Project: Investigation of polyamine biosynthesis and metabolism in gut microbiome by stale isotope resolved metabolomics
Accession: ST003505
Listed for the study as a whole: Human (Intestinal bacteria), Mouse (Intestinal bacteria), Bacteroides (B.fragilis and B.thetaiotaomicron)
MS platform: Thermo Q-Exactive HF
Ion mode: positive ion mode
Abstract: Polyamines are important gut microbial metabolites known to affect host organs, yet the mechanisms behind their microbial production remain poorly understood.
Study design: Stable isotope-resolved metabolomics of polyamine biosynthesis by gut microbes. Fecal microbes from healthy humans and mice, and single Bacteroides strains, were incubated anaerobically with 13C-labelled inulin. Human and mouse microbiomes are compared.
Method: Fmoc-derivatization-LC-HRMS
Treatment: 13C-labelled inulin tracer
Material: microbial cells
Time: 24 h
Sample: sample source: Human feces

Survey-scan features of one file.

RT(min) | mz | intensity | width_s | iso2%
21.78 | 171.1489 | 2.4e6 | 5 | -
21.78 | 139.1115 | 1.7e6 | 7 | -
21.78 | 115.1118 | 1.7e6 | 6 | -
21.78 | 137.1323 | 1.6e6 | 7 | -
21.78 | 83.0860 | 1.4e6 | 5 | -
21.78 | 99.5125 | 1.2e6 | 5 | -
21.78 | 159.9689 | 1.2e6 | 3 | -
21.78 | 176.9716 | 8.8e5 | 1 | -
21.78 | 149.0446 | 8.3e5 | 8 | -
21.78 | 159.0649 | 7.0e5 | 6 | -
21.78 | 149.9773 | 5.2e5 | 5 | -
21.78 | 279.1587 | 2.6e6 | 5 | -
21.78 | 136.0213 | 1.8e6 | 5 | -
21.78 | 87.0809 | 1.4e6 | 5 | -
21.78 | 205.0857 | 1.3e6 | 5 | -
21.78 | 90.0554 | 1.1e6 | 5 | -
21.78 | 81.0453 | 8.2e5 | 5 | -
21.78 | 301.0579 | 8.1e5 | 1 | -
21.78 | 87.0445 | 8.0e5 | 5 | -
21.78 | 88.0761 | 7.8e5 | 5 | -
21.78 | 146.9612 | 6.5e5 | 3 | -
21.78 | 87.0921 | 4.9e5 | 3 | -
21.79 | 95.0858 | 1.0e6 | 4 | -
21.79 | 106.0779 | 5.5e5 | 5 | -
21.84 | 116.9719 | 1.2e6 | 6 | -
21.84 | 118.9673 | 4.9e5 | 6 | -
21.85 | 85.0653 | 1.4e6 | 4 | -
21.85 | 111.1170 | 1.1e6 | 4 | -
21.85 | 81.0453 | 9.4e5 | 6 | -
21.85 | 106.0779 | 7.9e5 | 1 | -
21.85 | 123.0791 | 5.3e5 | 2 | -
21.85 | 85.0401 | 5.3e5 | 1 | -
21.85 | 115.9641 | 2.0e6 | 10 | -
21.85 | 159.9689 | 1.6e6 | 3 | -
21.85 | 90.0554 | 1.3e6 | 3 | -
21.85 | 100.5103 | 7.0e5 | 1 | -
21.85 | 148.9768 | 6.5e5 | 3 | -
21.85 | 99.0556 | 6.0e5 | 10 | -
21.85 | 87.0921 | 5.9e5 | 3 | -
21.85 | 114.9563 | 5.9e5 | 6 | -
21.85 | 184.9853 | 5.3e5 | 3 | -
21.85 | 140.9615 | 5.2e5 | 2 | -
21.86 | 130.0078 | 1.8e6 | 3 | -
21.86 | 137.1323 | 1.6e6 | 3 | -
21.86 | 106.9922 | 1.4e6 | 3 | -
21.86 | 298.0809 | 1.3e6 | 5 | -
21.86 | 176.0132 | 5.8e5 | 1 | -
21.90 | 121.1012 | 2.7e6 | 11 | -
21.90 | 101.0964 | 2.4e6 | 6 | -
21.90 | 87.0809 | 1.4e6 | 7 | -
21.90 | 97.1015 | 1.4e6 | 28 | -
21.90 | 93.0702 | 1.3e6 | 9 | -
21.90 | 95.0859 | 1.1e6 | 9 | -
21.90 | 391.2835 | 9.8e5 | 5 | -
21.90 | 299.0785 | 9.3e5 | 5 | -
21.90 | 301.0580 | 8.6e5 | 1 | -
21.91 | 300.0601 | 1.1e6 | 1 | -
21.91 | 271.2627 | 6.8e5 | 26 | -
21.94 | 282.0495 | 1.2e6 | 2 | -
21.95 | 136.0214 | 1.9e6 | 10 | -
21.95 | 150.0265 | 1.0e6 | 30 | -
21.95 | 299.0785 | 9.5e5 | 5 | 6
21.96 | 106.9922 | 1.3e6 | 7 | -
21.96 | 146.9611 | 8.3e5 | 6 | -
21.96 | 176.0132 | 5.9e5 | 2 | -
21.96 | 114.0914 | 2.6e6 | 21 | -
21.96 | 121.1012 | 2.6e6 | 7 | -
21.96 | 205.0857 | 1.3e6 | 7 | -
21.96 | 301.0579 | 8.1e5 | 5 | -
21.96 | 280.1620 | 5.1e5 | 5 | -
21.96 | 126.9554 | 5.1e5 | 13 | -
21.97 | 99.5126 | 2.3e6 | 1 | -
21.97 | 115.9642 | 1.6e6 | 3 | -
21.97 | 140.9510 | 1.5e6 | 4 | -
21.97 | 100.5103 | 9.9e5 | 2 | -
21.97 | 176.9717 | 8.8e5 | 3 | -
21.97 | 143.9588 | 8.4e5 | 3 | -
21.97 | 117.9596 | 7.7e5 | 10 | -
21.97 | 108.5177 | 6.3e5 | 2 | -
21.97 | 85.0765 | 5.0e5 | 2 | -
21.98 | 143.1429 | 1.2e6 | 11 | -
21.98 | 102.0633 | 6.0e5 | 28 | -
22.01 | 139.1116 | 1.6e6 | 25 | -
22.01 | 154.1305 | 4.8e5 | 24 | -
22.01 | 176.0132 | 5.0e5 | 2 | -
22.02 | 391.2836 | 9.9e5 | 5 | -
22.03 | 81.0453 | 2.2e6 | 1 | -
22.03 | 87.0921 | 1.2e6 | 1 | -
22.03 | 99.0556 | 1.0e6 | 2 | -
22.03 | 85.0401 | 8.7e5 | 1 | -
22.03 | 85.0765 | 7.8e5 | 2 | -
22.03 | 83.0609 | 6.3e5 | 2 | -
22.04 | 120.0237 | 6.8e5 | 2 | -
22.04 | 179.0853 | 5.7e5 | 26 | -
22.07 | 355.0692 | 8.5e5 | 25 | -
22.07 | 101.0964 | 2.4e6 | 13 | -
22.07 | 136.0214 | 1.8e6 | 7 | -
22.07 | 129.1274 | 1.6e6 | 24 | -
22.07 | 372.1005 | 1.0e6 | 24 | -
22.07 | 123.1168 | 9.5e5 | 24 | -
22.07 | 113.0962 | 8.0e5 | 16 | -
22.07 | 119.0856 | 7.9e5 | 30 | -
22.07 | 124.0869 | 7.0e5 | 16 | -
22.07 | 102.0916 | 5.6e5 | 28 | -
22.07 | 161.0958 | 5.0e5 | 27 | -
22.08 | 300.0603 | 1.2e6 | 10 | -
22.10 | 121.1012 | 2.7e6 | 4 | -
22.10 | 109.1013 | 1.1e6 | 16 | -
22.10 | 280.1621 | 4.8e5 | 10 | -
22.10 | 87.0445 | 8.6e5 | 26 | -
22.10 | 80.0500 | 6.5e5 | 9 | -
22.10 | 103.0756 | 6.4e5 | 19 | -
22.11 | 115.9642 | 2.0e6 | 1 | -
22.11 | 116.9720 | 9.1e5 | 1 | -
22.11 | 117.9596 | 8.1e5 | 2 | -
22.12 | 114.0915 | 2.4e6 | 4 | -
22.12 | 87.0809 | 1.5e6 | 10 | -
22.12 | 225.0426 | 1.0e6 | 9 | -
22.12 | 127.1117 | 1.0e6 | 24 | -
22.12 | 299.0786 | 9.8e5 | 10 | -
22.13 | 224.0627 | 1.4e6 | 26 | -
22.13 | 214.0893 | 1.2e6 | 26 | -
22.13 | 391.2836 | 9.9e5 | 9 | -
22.13 | 181.0645 | 1.4e6 | 21 | -
22.14 | 279.1588 | 2.7e6 | 11 | -
22.14 | 115.1119 | 1.9e6 | 8 | -
22.14 | 93.0703 | 1.5e6 | 3 | -
22.14 | 298.0811 | 1.4e6 | 8 | -
22.14 | 225.0601 | 1.0e6 | 26 | -
22.14 | 105.0531 | 1.0e6 | 28 | -
22.14 | 301.0579 | 8.5e5 | 10 | -
22.14 | 373.0969 | 7.0e5 | 9 | 8
22.14 | 116.0527 | 2.7e6 | 9 | -
22.14 | 143.1065 | 5.7e5 | 24 | -
22.15 | 87.0922 | 1.4e6 | 1 | -
22.15 | 92.0624 | 1.2e6 | 6 | -
22.15 | 123.0790 | 6.5e5 | 2 | -
22.15 | 118.0863 | 5.6e5 | 2 | -
22.15 | 105.1025 | 4.9e5 | 1 | -
22.15 | 131.9742 | 4.8e5 | 9 | -
22.15 | 106.0779 | 5.5e5 | 6 | -
22.16 | 143.1429 | 1.3e6 | 5 | -
22.16 | 125.0961 | 5.2e5 | 25 | -
22.17 | 130.0079 | 1.5e6 | 7 | -
22.17 | 87.0809 | 1.4e6 | 3 | -
22.17 | 106.9922 | 1.4e6 | 6 | -
22.17 | 176.0132 | 5.9e5 | 3 | -
22.17 | 145.1222 | 5.4e5 | 15 | -
22.18 | 101.0964 | 2.2e6 | 2 | -
22.18 | 133.1010 | 6.7e5 | 27 | -
22.18 | 149.9773 | 5.9e5 | 25 | -
22.18 | 146.9612 | 7.5e5 | 9 | -
22.18 | 148.9769 | 6.4e5 | 5 | -
22.18 | 76.0399 | 4.7e5 | 6 | -
22.19 | 90.0554 | 2.6e6 | 1 | -
22.19 | 87.0922 | 2.2e6 | 1 | -
22.19 | 88.0762 | 2.0e6 | 2 | -
22.19 | 101.0712 | 2.0e6 | 1 | -
22.19 | 130.9663 | 1.7e6 | 12 | -
22.19 | 98.5124 | 1.7e6 | 3 | -
22.19 | 115.9642 | 1.7e6 | 4 | -
22.19 | 85.0765 | 1.5e6 | 1 | -
22.19 | 103.0869 | 1.3e6 | 1 | -
22.19 | 159.9690 | 1.3e6 | 9 | -
22.19 | 83.0609 | 1.1e6 | 2 | -
22.19 | 106.0501 | 1.0e6 | 2 | -
22.19 | 176.9717 | 9.9e5 | 8 | -
22.19 | 104.0708 | 7.4e5 | 1 | -
22.19 | 111.0919 | 7.1e5 | 2 | -
22.19 | 131.0814 | 7.0e5 | 2 | -
22.19 | 88.0398 | 6.7e5 | 5 | -
22.19 | 119.0816 | 6.3e5 | 1 | -
22.19 | 86.0605 | 6.3e5 | 2 | -
22.19 | 89.0714 | 6.1e5 | 1 | -
22.19 | 115.0867 | 5.8e5 | 2 | -
22.19 | 117.0660 | 5.5e5 | 1 | -
22.19 | 105.1025 | 5.3e5 | 2 | -
22.19 | 129.1022 | 5.3e5 | 2 | -
22.19 | 102.0552 | 5.2e5 | 1 | -
22.19 | 92.0624 | 1.1e6 | 6 | -
22.19 | 123.0441 | 7.7e5 | 25 | -
22.19 | 121.0649 | 7.6e5 | 25 | -
22.19 | 115.0754 | 5.0e5 | 25 | -
22.21 | 99.0556 | 6.8e5 | 4 | -
22.21 | 111.1169 | 1.1e6 | 8 | -
22.21 | 111.0806 | 5.3e5 | 25 | -
22.22 | 83.0860 | 1.6e6 | 21 | -
22.22 | 93.0703 | 1.4e6 | 5 | -
22.22 | 97.0651 | 6.9e5 | 28 | -
22.22 | 137.0595 | 6.8e5 | 25 | -
22.22 | 75.0267 | 5.6e5 | 27 | -
22.22 | 117.0911 | 5.3e5 | 25 | -
22.23 | 87.0921 | 8.1e5 | 3 | -
